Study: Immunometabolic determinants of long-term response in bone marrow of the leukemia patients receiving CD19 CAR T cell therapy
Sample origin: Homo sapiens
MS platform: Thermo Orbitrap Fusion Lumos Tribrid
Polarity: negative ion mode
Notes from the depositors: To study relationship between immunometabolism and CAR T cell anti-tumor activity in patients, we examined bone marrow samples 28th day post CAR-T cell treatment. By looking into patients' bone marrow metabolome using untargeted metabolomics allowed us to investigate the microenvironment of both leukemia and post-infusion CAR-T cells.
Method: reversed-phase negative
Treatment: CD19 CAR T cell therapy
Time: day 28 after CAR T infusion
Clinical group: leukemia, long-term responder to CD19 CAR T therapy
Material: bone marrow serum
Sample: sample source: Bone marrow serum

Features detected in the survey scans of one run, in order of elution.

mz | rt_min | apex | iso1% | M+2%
201.0145 | 8.62 | 1.6e5 | - | -
363.0763 | 8.63 | 9.7e5 | - | -
381.0493 | 8.63 | 7.5e5 | - | -
411.1850 | 8.63 | 7.1e5 | - | -
250.9948 | 8.63 | 6.7e5 | - | -
387.0565 | 8.63 | 4.3e5 | - | -
337.1423 | 8.63 | 4.1e5 | - | -
596.2752 | 8.63 | 4.0e5 | - | -
249.0157 | 8.63 | 3.8e5 | - | -
427.0405 | 8.63 | 3.8e5 | - | -
295.0199 | 8.63 | 3.1e5 | - | -
361.1505 | 8.63 | 2.9e5 | - | -
193.0086 | 8.63 | 2.3e5 | - | -
437.0812 | 8.63 | 2.2e5 | - | -
553.0331 | 8.63 | 2.0e5 | - | -
456.9941 | 8.63 | 1.7e5 | - | -
275.0129 | 8.64 | 3.4e5 | - | -
491.0540 | 8.64 | 1.9e5 | - | -
193.0870 | 8.65 | 1.2e6 | - | -
496.3039 | 8.65 | 4.0e5 | - | -
289.0283 | 8.66 | 2.6e5 | - | -
257.8191 | 8.66 | 1.9e5 | - | -
277.0099 | 8.67 | 4.5e5 | - | -
217.0093 | 8.67 | 2.7e5 | - | -
285.2070 | 8.68 | 8.0e5 | - | -
185.1183 | 8.68 | 5.7e5 | - | -
481.3132 | 8.68 | 4.7e5 | - | -
441.0568 | 8.68 | 2.0e5 | - | -
219.8455 | 8.68 | 1.8e5 | - | -
265.1438 | 8.69 | 4.6e5 | - | -
242.9437 | 8.69 | 1.6e5 | - | -
369.1740 | 8.70 | 4.6e5 | - | -
178.2950 | 8.70 | 3.2e5 | - | -
236.9793 | 8.71 | 1.1e6 | - | -
329.0040 | 8.71 | 1.0e6 | - | -
329.2335 | 8.71 | 4.7e5 | - | -
252.9741 | 8.71 | 2.1e5 | - | -
162.9824 | 8.71 | 2.1e5 | - | -
513.2706 | 8.71 | 2.0e5 | - | -
589.3033 | 8.72 | 1.1e6 | 31 | -
